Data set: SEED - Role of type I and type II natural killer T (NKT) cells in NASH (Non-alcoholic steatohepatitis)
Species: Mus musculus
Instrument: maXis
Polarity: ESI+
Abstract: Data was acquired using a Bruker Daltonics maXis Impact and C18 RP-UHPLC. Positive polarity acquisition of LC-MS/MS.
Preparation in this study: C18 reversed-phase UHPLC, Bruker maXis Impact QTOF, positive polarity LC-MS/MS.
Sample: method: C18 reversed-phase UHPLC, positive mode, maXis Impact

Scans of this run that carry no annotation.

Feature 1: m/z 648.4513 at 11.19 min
87.046 | 62
90.980 | 56
117.092 | 58
158.965 | 75
447.297 | 57
563.381 | 53
621.430 | 75
646.438 | 127
646.936 | 110
648.449 | 1000

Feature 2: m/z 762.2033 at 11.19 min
87.045 | 661
117.095 | 288
158.969 | 211
203.130 | 184
216.927 | 509
226.954 | 1000
261.174 | 201
352.899 | 206
359.213 | 164
759.520 | 208

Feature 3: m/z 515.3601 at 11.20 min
90.978 | 105
107.968 | 50
158.970 | 82
175.038 | 41
184.891 | 38
226.957 | 108
513.343 | 70
515.365 | 1000

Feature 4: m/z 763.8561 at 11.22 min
87.045 | 261
157.125 | 70
158.966 | 103
200.128 | 67
203.129 | 104
216.925 | 132
218.927 | 56
226.955 | 404
258.167 | 59
763.855 | 1000

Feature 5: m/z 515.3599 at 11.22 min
90.978 | 69
107.969 | 82
158.967 | 195
175.956 | 68
226.952 | 104
243.950 | 68
469.333 | 52
513.351 | 50
513.417 | 50
515.361 | 1000

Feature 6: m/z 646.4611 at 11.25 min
87.046 | 642
226.957 | 581
371.246 | 579
380.253 | 598
389.261 | 642
409.279 | 529
447.300 | 1000
505.342 | 743
563.386 | 529
621.426 | 829

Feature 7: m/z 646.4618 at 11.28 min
87.046 | 890
175.135 | 549
380.254 | 493
389.260 | 693
409.778 | 390
447.299 | 1000
505.336 | 637
563.382 | 574
621.422 | 942
632.433 | 502

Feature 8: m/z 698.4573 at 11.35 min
87.046 | 132
90.978 | 162
158.967 | 339
218.923 | 62
226.954 | 1000
294.940 | 65
362.932 | 73
695.237 | 86
696.826 | 57
698.457 | 852

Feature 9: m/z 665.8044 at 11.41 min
87.046 | 373
117.092 | 97
158.966 | 440
226.954 | 1000
362.936 | 95
394.243 | 101
467.314 | 107
646.437 | 96
651.443 | 182
663.474 | 84

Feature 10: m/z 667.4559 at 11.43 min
87.046 | 263
90.978 | 71
117.093 | 99
158.966 | 199
226.954 | 337
389.255 | 78
447.297 | 62
467.813 | 53
496.323 | 60
667.455 | 1000

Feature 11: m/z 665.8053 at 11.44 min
87.044 | 548
90.977 | 323
158.966 | 525
203.129 | 206
226.955 | 1000
389.255 | 188
447.300 | 339
505.338 | 216
651.444 | 270
652.115 | 181

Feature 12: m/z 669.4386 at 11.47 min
87.046 | 52
158.967 | 96
226.954 | 139
651.435 | 40
651.781 | 40
666.781 | 648
667.114 | 916
667.457 | 1000
667.793 | 840
669.437 | 226

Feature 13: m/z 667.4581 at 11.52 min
87.045 | 114
90.977 | 50
158.967 | 90
226.955 | 136
389.256 | 42
438.297 | 47
505.337 | 50
563.381 | 41
651.774 | 41
667.457 | 1000

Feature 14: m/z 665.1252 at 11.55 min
87.044 | 509
117.092 | 270
158.967 | 520
175.132 | 351
226.954 | 1000
389.257 | 385
438.295 | 316
447.295 | 406
505.342 | 546
621.428 | 394

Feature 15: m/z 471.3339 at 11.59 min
200.956 | 53
471.335 | 1000

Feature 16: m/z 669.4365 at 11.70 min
87.044 | 33
158.967 | 110
226.954 | 201
438.288 | 32
646.443 | 36
666.774 | 100
667.109 | 114
667.461 | 779
667.796 | 1000
669.438 | 223

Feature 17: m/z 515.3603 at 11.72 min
90.978 | 112
107.967 | 71
158.967 | 155
175.033 | 53
175.958 | 55
226.956 | 133
513.350 | 46
515.359 | 1000

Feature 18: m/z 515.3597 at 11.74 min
90.977 | 68
107.969 | 70
128.958 | 40
158.967 | 188
175.956 | 56
226.953 | 154
243.945 | 40
469.317 | 50
513.429 | 36
515.358 | 1000

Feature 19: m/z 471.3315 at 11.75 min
132.989 | 52
471.333 | 1000

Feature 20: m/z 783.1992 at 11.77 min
87.045 | 191
158.964 | 63
200.125 | 107
203.132 | 104
226.952 | 173
475.293 | 51
764.201 | 64
779.519 | 60
780.516 | 63
783.195 | 1000

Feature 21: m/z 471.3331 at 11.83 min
135.003 | 39
471.331 | 1000

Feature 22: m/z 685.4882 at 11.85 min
87.045 | 964
117.092 | 599
175.134 | 542
226.953 | 784
447.298 | 702
467.312 | 1000
505.336 | 483
621.424 | 563
679.464 | 547
683.446 | 545

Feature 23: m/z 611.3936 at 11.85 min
90.979 | 62
200.955 | 194
282.283 | 81
588.381 | 60
611.393 | 1000

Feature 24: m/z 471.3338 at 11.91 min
132.991 | 44
135.005 | 50
471.332 | 1000

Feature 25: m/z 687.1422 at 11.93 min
87.046 | 48
117.092 | 59
409.272 | 61
438.293 | 56
447.297 | 58
467.308 | 45
505.334 | 48
679.465 | 70
685.447 | 57
687.140 | 1000

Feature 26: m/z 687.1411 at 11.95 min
117.094 | 41
186.128 | 39
226.953 | 70
409.269 | 55
447.297 | 46
467.312 | 60
505.334 | 56
679.464 | 45
685.432 | 43
687.142 | 1000

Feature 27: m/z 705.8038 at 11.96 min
87.044 | 182
158.965 | 209
200.121 | 59
203.129 | 57
226.954 | 857
362.928 | 134
430.910 | 48
686.809 | 95
687.140 | 95
705.806 | 1000

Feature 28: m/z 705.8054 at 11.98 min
87.044 | 128
90.978 | 74
158.966 | 187
203.128 | 57
226.953 | 763
362.931 | 82
686.800 | 131
687.138 | 72
690.468 | 53
705.806 | 1000

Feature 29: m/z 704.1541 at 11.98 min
87.045 | 185
90.977 | 78
158.965 | 241
203.128 | 61
226.953 | 1000
261.172 | 62
294.943 | 61
362.927 | 148
690.128 | 65
690.470 | 71

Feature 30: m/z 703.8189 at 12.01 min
87.044 | 222
90.978 | 99
117.090 | 73
158.966 | 287
203.130 | 65
226.953 | 1000
229.143 | 61
362.930 | 146
690.134 | 71
690.464 | 74

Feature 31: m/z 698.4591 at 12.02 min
87.045 | 231
90.976 | 95
158.965 | 253
203.128 | 80
216.926 | 65
226.953 | 1000
294.941 | 102
362.929 | 95
675.449 | 58
698.455 | 472
